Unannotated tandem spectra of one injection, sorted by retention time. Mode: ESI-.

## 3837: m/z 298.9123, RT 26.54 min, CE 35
54.922 <25>,
132.163 <34>,
166.052 <32>,
203.894 <31>,
214.913 <167>,
232.924 <105>,
259.104 <54>,
280.902 <999>,
298.912 <140>

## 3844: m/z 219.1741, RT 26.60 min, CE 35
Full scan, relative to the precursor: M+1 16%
219.089 <11>,
219.115 <6>,
219.130 <6>,
219.174 <999>,
219.269 <9>

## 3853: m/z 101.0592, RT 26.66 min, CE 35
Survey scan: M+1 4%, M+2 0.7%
56.994 <936>,
60.992 <493>,
61.987 <35>,
99.041 <43>,
101.059 <999>

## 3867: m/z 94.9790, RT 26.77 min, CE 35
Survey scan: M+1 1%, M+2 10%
76.968 <999>,
94.979 <666>

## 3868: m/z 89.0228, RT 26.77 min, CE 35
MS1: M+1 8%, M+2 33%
50.900 <33>,
59.012 <42>,
71.012 <60>,
73.010 <33>,
89.023 <999>

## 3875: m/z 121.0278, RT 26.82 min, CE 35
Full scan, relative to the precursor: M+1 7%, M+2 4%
51.019 <62>,
78.922 <52>,
93.033 <264>,
94.992 <133>,
121.028 <999>

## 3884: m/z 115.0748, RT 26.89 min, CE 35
68.994 <71>,
71.012 <999>,
71.049 <119>,
81.093 <44>,
115.075 <460>

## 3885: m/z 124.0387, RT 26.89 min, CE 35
54.707 <829>,
87.674 <999>,
92.524 <943>

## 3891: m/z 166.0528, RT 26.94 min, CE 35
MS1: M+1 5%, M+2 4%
68.994 <62>,
79.956 <375>,
80.964 <34>,
122.966 <15>,
140.976 <8>,
166.053 <999>

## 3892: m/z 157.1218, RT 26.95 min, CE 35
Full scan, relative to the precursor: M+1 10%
113.059 <108>,
127.987 <20>,
157.122 <999>

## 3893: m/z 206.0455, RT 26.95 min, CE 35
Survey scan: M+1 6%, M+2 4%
79.956 <81>,
166.053 <999>

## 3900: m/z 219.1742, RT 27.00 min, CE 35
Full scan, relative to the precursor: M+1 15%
219.083 <11>,
219.115 <8>,
219.130 <10>,
219.174 <999>,
219.254 <12>

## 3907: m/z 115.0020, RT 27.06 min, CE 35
51.074 <29>,
62.997 <36>,
68.994 <126>,
71.012 <999>,
71.049 <147>,
107.125 <38>,
115.002 <87>

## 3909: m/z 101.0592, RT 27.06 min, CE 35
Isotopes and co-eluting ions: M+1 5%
56.994 <907>,
60.992 <452>,
61.987 <37>,
99.041 <51>,
101.059 <999>

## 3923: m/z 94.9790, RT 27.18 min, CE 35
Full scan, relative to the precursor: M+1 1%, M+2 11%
76.968 <999>,
94.979 <712>

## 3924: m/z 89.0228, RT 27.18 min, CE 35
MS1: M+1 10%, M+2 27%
55.574 <27>,
57.249 <27>,
73.010 <51>,
89.023 <999>

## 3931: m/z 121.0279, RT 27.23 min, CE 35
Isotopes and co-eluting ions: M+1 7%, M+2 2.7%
93.033 <227>,
94.991 <99>,
102.918 <51>,
112.152 <50>,
121.028 <999>

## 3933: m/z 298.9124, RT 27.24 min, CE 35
166.052 <41>,
181.886 <33>,
183.974 <33>,
196.888 <30>,
214.913 <149>,
232.923 <105>,
259.105 <69>,
280.902 <999>,
298.913 <158>

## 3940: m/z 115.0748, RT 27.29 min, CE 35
59.012 <61>,
68.994 <64>,
71.012 <999>,
71.049 <138>,
74.049 <43>,
115.075 <458>

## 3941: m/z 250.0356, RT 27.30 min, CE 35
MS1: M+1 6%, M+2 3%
166.053 <999>

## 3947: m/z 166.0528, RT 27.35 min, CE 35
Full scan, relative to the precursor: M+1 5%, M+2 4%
68.994 <61>,
79.956 <366>,
80.964 <39>,
122.966 <18>,
166.053 <999>

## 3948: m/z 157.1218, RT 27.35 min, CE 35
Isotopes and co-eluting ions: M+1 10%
65.891 <18>,
83.048 <19>,
113.059 <84>,
113.096 <27>,
114.091 <19>,
141.184 <21>,
157.122 <999>

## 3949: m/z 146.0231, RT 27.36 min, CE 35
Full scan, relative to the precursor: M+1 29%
51.398 <710>,
55.850 <999>,
82.348 <830>,
87.007 <830>,
92.443 <748>,
94.935 <900>,
97.696 <772>,
102.345 <788>,
120.065 <907>

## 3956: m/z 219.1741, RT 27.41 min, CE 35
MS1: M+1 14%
219.087 <13>,
219.132 <7>,
219.139 <9>,
219.174 <999>,
219.249 <7>

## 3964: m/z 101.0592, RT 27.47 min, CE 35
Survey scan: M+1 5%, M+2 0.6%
56.994 <999>,
60.992 <580>,
61.987 <39>,
73.028 <26>,
99.041 <55>,
101.059 <980>

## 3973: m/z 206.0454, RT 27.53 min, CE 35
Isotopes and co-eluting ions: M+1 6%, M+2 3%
79.956 <73>,
166.053 <999>,
167.057 <21>

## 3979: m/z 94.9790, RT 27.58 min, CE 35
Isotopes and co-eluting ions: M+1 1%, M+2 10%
76.968 <999>,
94.979 <720>

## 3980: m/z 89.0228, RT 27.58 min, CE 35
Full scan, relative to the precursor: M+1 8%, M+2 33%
57.925 <22>,
65.026 <24>,
71.012 <33>,
73.010 <49>,
82.913 <25>,
86.952 <24>,
87.007 <35>,
89.023 <999>

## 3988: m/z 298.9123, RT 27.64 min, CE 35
152.847 <35>,
166.052 <46>,
214.912 <246>,
220.823 <44>,
232.923 <130>,
259.105 <66>,
280.902 <999>,
298.911 <173>

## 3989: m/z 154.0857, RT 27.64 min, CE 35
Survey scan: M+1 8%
54.503 <59>,
72.327 <75>,
98.378 <87>,
126.562 <93>,
127.025 <170>,
130.418 <75>,
133.764 <82>,
154.086 <999>

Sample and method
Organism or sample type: Mus musculus
Mass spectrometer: Thermo Q Exactive Orbitrap
Material: maternal serum
Treatment: 13C-glucose infusion of dam for 3 hours
Time: embryonic day 15
Health: diabetic pregnancy (hyperglycemic)
Genotype: Akita diabetic dam
This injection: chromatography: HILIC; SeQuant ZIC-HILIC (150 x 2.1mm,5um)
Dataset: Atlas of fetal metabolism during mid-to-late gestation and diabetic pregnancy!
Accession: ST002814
